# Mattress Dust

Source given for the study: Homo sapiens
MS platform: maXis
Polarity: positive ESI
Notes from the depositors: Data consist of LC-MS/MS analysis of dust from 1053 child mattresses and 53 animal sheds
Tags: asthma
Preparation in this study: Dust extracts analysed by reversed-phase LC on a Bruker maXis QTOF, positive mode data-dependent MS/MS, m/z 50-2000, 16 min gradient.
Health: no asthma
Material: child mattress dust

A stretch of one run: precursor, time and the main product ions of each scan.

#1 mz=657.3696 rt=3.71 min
(657.366,100)

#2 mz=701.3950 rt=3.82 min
(701.394,100)

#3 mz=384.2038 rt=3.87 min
(303.089,12) (384.205,100)

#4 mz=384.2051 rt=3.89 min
(227.059,14) (245.070,12) (263.080,11) (384.204,100)

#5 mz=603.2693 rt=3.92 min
(209.049,6) (227.058,44) (228.063,9) (245.069,53) (246.074,9) (263.080,37) (264.081,6) (415.162,100) (416.168,26) (417.171,7) (433.174,5)

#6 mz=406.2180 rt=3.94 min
(133.089,8) (177.116,7) (321.217,10) (406.217,100)

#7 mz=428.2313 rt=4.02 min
(426.223,6) (428.230,100)

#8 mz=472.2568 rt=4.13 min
(469.250,4) (469.749,3) (470.247,5) (472.257,100)

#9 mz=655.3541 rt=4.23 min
(652.347,10) (652.841,8) (653.340,8) (655.351,100)

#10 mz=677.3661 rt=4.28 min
(393.213,6) (437.233,5) (674.352,12) (674.859,11) (675.361,7) (677.363,100)

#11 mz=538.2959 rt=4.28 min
(177.109,5) (535.278,9) (536.283,6) (538.296,100)

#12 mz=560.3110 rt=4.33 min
(177.107,6) (557.807,6) (558.293,5) (560.310,100)

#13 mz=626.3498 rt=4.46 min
(177.114,5) (188.101,6) (623.346,5) (626.350,100)

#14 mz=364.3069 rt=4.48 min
(102.090,16) (170.188,17) (188.199,13) (234.169,7) (250.160,5) (252.180,7) (364.305,100)

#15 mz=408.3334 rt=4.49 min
(170.188,7) (190.143,16) (276.256,5) (296.202,4) (408.332,100)

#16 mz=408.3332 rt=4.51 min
(102.095,3) (146.117,22) (170.189,8) (190.144,4) (232.230,4) (234.169,5) (294.191,3) (296.203,8) (318.256,4) (320.279,4) (408.330,100)

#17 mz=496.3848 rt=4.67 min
(133.084,4) (170.187,9) (190.142,13) (234.165,3) (278.194,4) (384.263,5) (496.385,100)

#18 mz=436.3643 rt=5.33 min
(146.117,8) (190.143,7) (191.148,4) (198.221,10) (234.168,5) (296.208,4) (304.287,4) (436.363,100)

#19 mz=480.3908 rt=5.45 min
(102.090,7) (190.144,5) (480.391,100)

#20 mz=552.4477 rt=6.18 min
(146.116,2) (190.144,4) (226.254,4) (227.258,1) (234.167,1) (278.198,2) (384.257,3) (420.374,2) (552.446,100)

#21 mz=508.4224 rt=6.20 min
(146.115,7) (190.140,7) (212.235,3) (226.251,8) (227.247,2) (234.171,2) (288.288,3) (508.419,100)

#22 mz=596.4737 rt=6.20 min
(133.083,3) (146.116,5) (190.143,5) (226.254,6) (278.197,3) (322.220,3) (366.251,2) (428.282,4) (596.471,100)

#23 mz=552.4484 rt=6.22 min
(102.091,2) (146.116,2) (190.145,3) (226.252,6) (234.173,2) (244.263,2) (278.195,2) (384.260,5) (552.445,100)

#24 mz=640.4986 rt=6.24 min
(322.213,5) (640.497,100)

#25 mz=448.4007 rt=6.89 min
(146.118,6) (162.110,6) (190.143,12) (191.145,4) (241.114,5) (252.176,11) (254.282,8) (284.292,5) (326.340,14) (327.340,5) (360.343,6) (448.399,100)

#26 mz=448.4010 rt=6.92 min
(102.092,5) (115.964,5) (146.114,8) (252.180,5) (254.282,7) (272.296,5) (284.297,4) (326.339,13) (448.399,100)

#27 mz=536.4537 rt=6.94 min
(146.117,5) (190.141,4) (234.168,3) (254.282,2) (340.231,3) (536.452,100)

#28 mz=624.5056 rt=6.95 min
(146.122,4) (254.282,6) (428.289,5) (624.506,100)

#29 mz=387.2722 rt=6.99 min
(136.917,4) (178.933,8) (196.944,4) (254.246,21) (387.271,100)

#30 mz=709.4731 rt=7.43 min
(353.191,2) (371.209,2) (399.181,2) (627.455,1) (707.413,1) (709.472,100)

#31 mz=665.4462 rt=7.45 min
(337.234,1) (411.169,1) (665.447,100)

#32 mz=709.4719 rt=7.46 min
(371.211,5) (399.176,3) (627.454,4) (709.473,100)

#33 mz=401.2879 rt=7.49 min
(296.295,100) (297.298,24) (298.302,2) (401.288,15)

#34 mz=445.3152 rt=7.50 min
(142.938,7) (363.249,3) (365.144,3) (419.177,2) (443.203,35) (445.313,100)

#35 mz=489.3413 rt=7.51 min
(365.143,6) (383.153,10) (401.166,7) (402.165,3) (419.177,10) (437.187,4) (489.338,100)

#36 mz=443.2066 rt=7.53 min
(142.939,29) (363.248,5) (370.192,7) (401.167,7) (419.175,6) (437.185,6) (443.204,100)

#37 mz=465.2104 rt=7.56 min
(365.144,5) (383.159,5) (385.293,100) (386.297,27) (387.300,6) (392.204,2) (401.168,5) (419.179,17) (420.182,3) (437.188,3)

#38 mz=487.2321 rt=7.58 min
(142.939,9) (365.147,14) (366.153,5) (367.283,12) (368.289,2) (383.154,15) (384.163,5) (401.169,23) (402.177,5) (407.274,6) (419.178,34) (420.181,11) (437.187,12) (438.191,3) (487.231,100)

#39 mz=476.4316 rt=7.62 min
(146.117,19) (190.141,8) (215.128,6) (252.179,6) (282.313,7) (388.386,4) (476.430,100)

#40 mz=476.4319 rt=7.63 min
(146.119,8) (190.143,13) (215.128,5) (252.181,10) (476.432,100)

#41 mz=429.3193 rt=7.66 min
(102.090,28) (208.154,27) (282.315,22) (300.329,21) (429.319,100)

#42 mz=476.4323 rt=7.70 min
(102.092,12) (115.964,4) (117.960,4) (119.958,4) (143.107,4) (183.066,4) (213.931,4) (252.184,6) (282.312,5) (300.325,5) (354.371,6) (473.343,5) (476.431,100)

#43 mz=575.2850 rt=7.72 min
(455.336,8) (495.329,5) (575.284,100)

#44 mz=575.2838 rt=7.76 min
(142.939,3) (455.337,9) (456.341,5) (495.325,3) (575.282,100)

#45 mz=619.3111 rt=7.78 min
(499.359,9) (500.359,3) (539.352,2) (619.307,100)

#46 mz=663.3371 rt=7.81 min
(543.386,6) (544.396,1) (661.371,1) (663.336,100)

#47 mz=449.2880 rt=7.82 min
(111.041,4) (199.096,5) (365.148,7) (366.160,6) (383.159,7) (384.154,6) (401.167,14) (419.176,7) (420.181,5) (449.289,100)

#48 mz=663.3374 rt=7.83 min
(543.386,5) (544.383,2) (561.392,1) (562.398,1) (563.412,1) (663.336,100)

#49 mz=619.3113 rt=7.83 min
(308.039,4) (499.357,12) (500.363,4) (539.364,2) (619.309,100)

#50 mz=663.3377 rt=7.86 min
(239.084,2) (543.385,6) (544.382,1) (661.382,2) (663.335,100)

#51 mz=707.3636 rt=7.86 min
(587.414,4) (605.430,3) (705.419,6) (707.359,100)
